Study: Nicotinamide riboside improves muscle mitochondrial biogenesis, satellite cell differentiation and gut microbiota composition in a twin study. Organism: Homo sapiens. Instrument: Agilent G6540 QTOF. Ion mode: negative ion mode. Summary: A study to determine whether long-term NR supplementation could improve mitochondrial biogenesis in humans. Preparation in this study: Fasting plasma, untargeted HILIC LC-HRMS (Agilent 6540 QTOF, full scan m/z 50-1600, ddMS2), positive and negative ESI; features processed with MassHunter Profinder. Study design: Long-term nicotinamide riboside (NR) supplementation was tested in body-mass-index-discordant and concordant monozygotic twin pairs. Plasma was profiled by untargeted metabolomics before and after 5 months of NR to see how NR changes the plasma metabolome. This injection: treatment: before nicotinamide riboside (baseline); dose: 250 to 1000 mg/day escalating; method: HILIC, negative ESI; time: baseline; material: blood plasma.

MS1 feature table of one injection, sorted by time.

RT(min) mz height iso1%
3.17 550.767 1.1e3 -
3.18 1306.420 1.2e3 39
3.18 1222.452 1.1e3 52
3.18 1136.492 1.1e3 60
3.18 1220.455 8.5e2 78
3.20 298.881 1.1e3 -
3.21 466.804 1.1e3 -
3.21 888.604 8.6e2 -
3.22 382.843 1.1e3 -
3.25 120.928 8.8e2 -
3.26 468.996 8.6e2 -
3.26 547.000 8.3e2 -
3.26 490.991 8.1e2 -
3.27 307.000 9.4e2 -
3.27 308.996 8.1e2 -
3.27 666.993 7.9e2 -
3.28 1006.079 1.2e3 -
3.28 1008.075 1.0e3 -
3.28 1000.085 9.3e2 -
3.35 112.896 1.2e3 -
3.35 408.997 8.6e2 -
3.36 558.489 1.0e3 89
3.36 184.831 8.9e2 -
3.37 334.993 1.1e3 -
3.37 464.993 1.1e3 -
3.37 518.989 1.1e3 -
3.37 556.491 9.5e2 -
3.37 336.693 9.2e2 -
3.37 526.995 8.2e2 -
3.37 210.931 8.0e2 -
3.37 707.002 8.0e2 -
3.37 797.004 7.9e2 -
3.38 514.998 1.2e3 -
3.38 466.997 1.2e3 -
3.38 344.991 1.1e3 -
3.38 548.998 1.1e3 -
3.38 508.988 1.0e3 -
3.38 482.559 1.0e3 -
3.38 446.996 1.0e3 -
3.38 228.991 9.6e2 -
3.38 340.997 9.0e2 -
3.38 745.002 8.2e2 -
3.38 418.993 8.1e2 -
3.39 490.994 1.3e3 -
3.39 350.995 1.2e3 -
3.39 456.995 1.2e3 -
3.39 406.996 1.2e3 -
3.39 566.996 1.0e3 -
3.39 659.005 1.0e3 -
3.39 508.998 9.1e2 -
3.39 330.699 8.7e2 -
3.39 298.994 8.4e2 -
3.39 746.999 8.4e2 -
3.39 729.005 8.1e2 -
3.40 1008.071 1.2e3 -
3.40 400.993 1.2e3 -
3.40 523.000 1.2e3 -
3.40 680.998 1.2e3 -
3.40 552.996 1.2e3 -
3.40 413.000 1.2e3 -
3.40 422.999 1.1e3 -
3.40 434.995 1.1e3 -
3.40 292.991 1.1e3 -
3.40 532.995 1.1e3 -
3.40 697.003 1.0e3 -
3.40 162.840 1.0e3 -
3.40 529.003 1.0e3 -
3.40 458.991 1.0e3 -
3.40 704.356 1.0e3 -
3.40 774.999 9.9e2 -
3.40 629.010 9.6e2 -
3.40 362.996 9.5e2 -
3.40 342.994 9.5e2 -
3.40 484.557 9.4e2 -
3.40 655.000 9.4e2 -
3.40 524.998 9.1e2 -
3.40 670.996 9.0e2 -
3.40 320.994 8.7e2 -
3.41 402.993 1.2e3 -
3.41 468.993 1.2e3 -
3.41 348.996 1.2e3 -
3.41 564.999 1.2e3 -
3.41 617.003 1.2e3 -
3.41 464.998 1.2e3 -
3.41 619.000 1.2e3 -
3.41 448.995 1.1e3 -
3.41 561.000 1.1e3 -
3.41 486.996 1.1e3 -
3.41 498.999 1.1e3 -
3.41 587.003 1.1e3 -
3.41 479.002 1.0e3 -
3.41 452.998 1.0e3 -
3.41 399.000 9.9e2 -
3.41 581.007 9.8e2 -
3.41 563.000 9.7e2 -
3.41 274.995 9.6e2 -
3.41 528.995 9.6e2 -
3.41 632.422 9.4e2 -
3.41 630.426 9.4e2 -
3.41 544.996 9.3e2 -
3.41 624.999 9.2e2 -
3.41 767.005 9.1e2 -
3.41 706.355 9.1e2 -
3.41 629.000 8.7e2 -
3.41 160.842 8.4e2 -
3.41 262.994 8.2e2 -
3.41 807.008 8.1e2 -
3.41 724.999 8.0e2 -
3.41 769.014 8.0e2 -
3.42 432.997 1.3e3 -
3.42 368.992 1.2e3 -
3.42 378.998 1.1e3 -
3.42 555.001 1.1e3 -
3.42 426.990 1.1e3 -
3.42 580.996 1.1e3 -
3.42 252.994 1.0e3 -
3.42 601.007 1.0e3 -
3.42 496.998 9.8e2 -
3.42 627.005 9.2e2 -
3.42 452.994 9.1e2 -
3.42 769.003 9.0e2 -
3.42 763.009 8.9e2 -
3.42 816.999 7.9e2 -
3.43 482.997 1.2e3 -
3.43 632.999 1.2e3 -
3.43 547.000 1.1e3 -
3.43 250.993 9.9e2 -
3.43 741.002 9.8e2 -
3.43 592.997 9.7e2 -
3.43 312.993 9.6e2 -
3.43 513.000 9.4e2 -
3.43 569.006 9.3e2 -
3.43 476.987 9.3e2 -
3.43 364.995 8.9e2 -
3.43 703.002 8.7e2 -
3.43 608.994 8.7e2 -
3.43 543.001 8.7e2 -
3.43 649.001 8.5e2 -
3.43 689.004 8.3e2 -
3.43 657.003 8.0e2 -
3.44 494.995 1.2e3 -
3.44 534.998 1.1e3 -
3.44 394.992 1.1e3 -
3.44 436.994 1.0e3 -
3.44 556.996 9.8e2 -
3.44 414.999 9.4e2 -
3.44 661.001 9.2e2 -
3.44 777.002 8.9e2 -
3.44 474.990 8.8e2 -
3.44 715.001 8.7e2 -
3.44 634.999 8.4e2 -
3.44 656.999 8.3e2 -
3.44 808.997 8.0e2 -
3.45 508.993 1.1e3 -
3.45 683.003 1.1e3 -
3.45 623.000 9.8e2 -
3.45 382.996 9.6e2 -
3.45 588.996 9.5e2 -
3.45 673.004 9.3e2 -
3.45 259.000 9.0e2 -
3.45 781.001 9.0e2 -
3.45 579.004 8.9e2 -
3.45 667.001 8.7e2 -
3.45 787.003 8.0e2 -
3.45 823.007 7.9e2 -
3.46 332.994 1.2e3 -
3.46 484.995 1.1e3 -
3.46 642.998 1.1e3 -
3.46 384.989 1.0e3 -
3.46 651.004 1.0e3 -
3.46 526.997 1.0e3 -
3.46 576.997 9.4e2 -
3.47 540.994 1.2e3 -
3.47 404.993 1.1e3 -
3.47 476.993 9.6e2 -
3.47 406.996 9.6e2 -
3.47 492.997 8.2e2 -
3.48 444.992 1.0e3 -
3.48 504.995 9.7e2 -
3.48 637.000 9.4e2 -
3.48 352.996 9.3e2 -
3.48 244.993 8.8e2 -
3.48 727.005 8.5e2 -
3.48 278.991 8.4e2 -
3.49 438.996 1.2e3 -
3.49 522.995 1.0e3 -
3.49 542.995 9.4e2 -
3.49 370.994 9.4e2 -
3.49 799.000 9.3e2 -
3.49 693.007 9.3e2 -
3.49 442.998 9.1e2 -
3.49 256.986 8.9e2 -
3.49 869.015 8.3e2 -
3.50 582.999 1.1e3 -
3.50 480.999 1.1e3 -
3.50 598.995 1.0e3 -
3.50 640.998 1.0e3 -
3.50 662.999 9.9e2 -
3.50 685.002 9.1e2 -
3.50 749.000 9.1e2 -
3.50 316.723 9.1e2 -
3.51 244.986 1.3e3 -
3.51 450.995 1.1e3 -
3.51 388.999 1.0e3 -
3.51 677.000 9.3e2 -
3.51 815.010 9.2e2 -
3.51 737.001 9.1e2 -
3.51 412.992 8.9e2 -
3.51 320.998 8.4e2 -
3.52 538.996 1.1e3 -
3.52 550.997 1.0e3 -
3.52 691.000 1.0e3 -
3.52 668.993 9.0e2 -
3.52 684.993 8.5e2 -
3.53 446.995 1.2e3 -
3.53 314.990 1.2e3 -
3.53 638.998 1.1e3 34
3.53 551.003 1.0e3 -
3.53 933.012 8.7e2 -
3.53 532.995 8.7e2 -
3.53 665.009 8.4e2 -
3.53 671.009 8.2e2 -
3.53 734.996 8.1e2 -
3.53 560.992 8.0e2 -
3.54 119.036 1.0e3 -
3.54 436.997 1.0e3 -
3.54 322.992 9.8e2 -
3.54 240.991 9.2e2 -
3.54 362.998 9.0e2 -
3.55 418.995 1.2e3 -
3.55 406.991 9.8e2 -
3.55 372.994 8.4e2 -
3.56 522.999 1.1e3 -
3.56 575.000 9.6e2 -
3.56 580.997 9.0e2 -
3.56 442.993 8.9e2 -
3.56 773.006 8.7e2 -
3.56 467.004 8.5e2 -
3.57 596.999 1.2e3 -
3.57 637.006 9.9e2 -
3.57 316.990 9.7e2 -
3.57 612.998 9.4e2 -
3.57 806.998 7.9e2 -
3.58 518.995 1.2e3 -
3.58 124.991 1.1e3 -
3.58 250.992 9.8e2 -
3.58 296.998 9.0e2 -
3.58 710.995 8.2e2 -
3.58 236.980 8.1e2 -
3.59 452.998 1.2e3 -
3.59 406.998 1.1e3 -
3.60 650.999 1.2e3 -
3.60 384.995 1.1e3 -
3.60 382.994 1.1e3 -
3.60 719.001 1.0e3 -
3.60 828.998 9.5e2 -
3.60 463.002 9.5e2 -
3.60 744.992 9.0e2 -
3.60 360.993 9.0e2 -
3.60 726.997 8.8e2 -
3.60 342.990 8.6e2 -
3.60 570.996 8.4e2 -
3.61 604.999 1.1e3 -
3.61 798.999 1.1e3 -
3.61 230.987 9.6e2 -
3.61 460.997 8.8e2 -
3.62 386.993 1.1e3 -
3.62 666.993 1.0e3 -
3.62 392.995 9.7e2 -
3.62 620.992 9.0e2 -
3.63 398.994 8.9e2 -
3.63 362.994 8.7e2 -
3.63 549.002 8.6e2 -
3.63 542.995 8.6e2 -
3.63 715.003 8.2e2 -
3.63 504.999 8.1e2 -
3.65 601.000 1.2e3 -
3.65 340.999 1.1e3 -
3.65 426.993 1.1e3 -
3.65 582.994 1.0e3 -
3.65 598.997 9.3e2 -
3.65 298.997 8.8e2 -
3.65 254.992 8.0e2 -
3.66 500.995 1.1e3 -
3.66 284.999 1.0e3 -
3.66 366.996 9.8e2 -
3.66 404.996 9.7e2 -
3.66 590.998 9.4e2 -
3.66 699.000 9.4e2 -
3.66 681.006 9.3e2 -
3.66 554.994 8.8e2 -
3.66 823.005 8.7e2 -
3.66 643.008 8.6e2 -
3.67 380.995 1.3e3 -
3.67 516.996 1.2e3 -
3.67 338.995 1.1e3 -
3.67 354.993 1.0e3 -
3.67 280.985 1.0e3 -
3.67 412.997 8.5e2 -
3.67 670.996 8.0e2 -
3.67 370.998 8.0e2 -
3.68 636.996 1.2e3 -
3.68 572.998 1.1e3 -
3.68 456.995 1.1e3 -
3.68 524.993 1.0e3 -
3.68 298.994 9.4e2 -
3.69 336.992 1.1e3 -
3.69 392.991 1.0e3 -
3.69 584.997 1.0e3 -
3.69 420.999 9.9e2 -
3.69 364.993 8.2e2 -
3.69 528.999 8.2e2 -
3.69 833.007 8.0e2 -
3.70 468.996 1.1e3 -
3.70 316.999 1.1e3 -
3.70 244.989 1.1e3 -
3.70 442.993 1.0e3 -
3.70 296.999 9.1e2 -
3.70 410.994 8.6e2 -
3.70 795.000 8.2e2 -
3.70 334.986 8.1e2 -
3.71 292.987 1.1e3 -
3.71 434.989 9.6e2 -
3.71 476.992 9.2e2 -
3.71 695.001 8.6e2 -
3.71 787.003 8.3e2 -
3.72 478.995 1.1e3 -
3.72 423.001 1.0e3 -
3.72 663.007 9.6e2 -
3.72 488.988 9.1e2 -
3.72 653.001 8.9e2 -
3.72 428.996 8.7e2 -
3.72 747.007 8.5e2 -
3.72 320.997 8.1e2 -
3.72 672.993 8.0e2 -
3.73 474.996 1.1e3 -
3.73 560.999 9.4e2 -
3.73 686.999 9.1e2 -
3.73 707.006 8.2e2 -
3.74 658.996 1.1e3 -
3.74 669.002 1.0e3 -
3.74 274.995 1.0e3 -
3.74 775.010 7.9e2 -
3.75 470.995 1.2e3 -
3.75 294.990 1.1e3 -
3.75 534.990 1.1e3 -
3.75 316.994 1.0e3 -
3.75 679.002 9.9e2 -
3.75 439.000 9.3e2 -
3.75 793.003 9.3e2 -
3.75 745.005 9.2e2 -
3.75 436.994 8.7e2 -
3.75 771.014 8.2e2 -
3.76 727.005 9.8e2 -
3.76 765.006 9.6e2 -
3.76 735.001 9.2e2 -
3.76 851.005 9.2e2 -
3.76 492.989 9.0e2 -
3.77 757.006 8.6e2 -
3.77 887.004 8.2e2 -
3.78 524.999 1.1e3 -
3.78 382.994 1.0e3 -
3.78 480.999 1.0e3 -
3.78 520.998 9.4e2 -
3.78 647.001 9.0e2 -
3.78 683.000 8.2e2 -
3.79 348.994 1.2e3 -
3.79 513.003 1.1e3 -
3.79 226.995 1.1e3 -
3.79 582.999 1.1e3 -
3.79 444.992 1.0e3 -
3.79 332.996 1.0e3 -
3.79 460.996 8.6e2 -
3.79 979.006 8.2e2 -
3.80 382.999 1.1e3 -
3.80 380.993 1.1e3 -
3.80 435.003 1.0e3 -
3.80 598.998 9.3e2 -
3.80 559.001 9.0e2 -
3.80 392.984 8.3e2 -
3.81 372.996 1.2e3 -
3.81 384.988 9.1e2 -
3.81 677.004 9.1e2 -
3.81 352.994 8.6e2 -
3.82 242.989 9.1e2 -
3.82 606.993 8.9e2 -
3.82 113.989 8.9e2 -
3.82 801.001 8.2e2 -
3.83 531.001 1.2e3 -
3.83 400.998 1.1e3 -
3.83 540.993 1.1e3 -
3.83 360.995 1.1e3 -
3.83 386.993 1.1e3 -
3.83 711.004 9.6e2 42
3.83 575.001 8.2e2 -
3.84 566.999 1.1e3 -
3.84 502.996 1.1e3 -
3.84 454.999 1.1e3 -
3.84 614.998 1.1e3 -
3.84 272.997 1.0e3 -
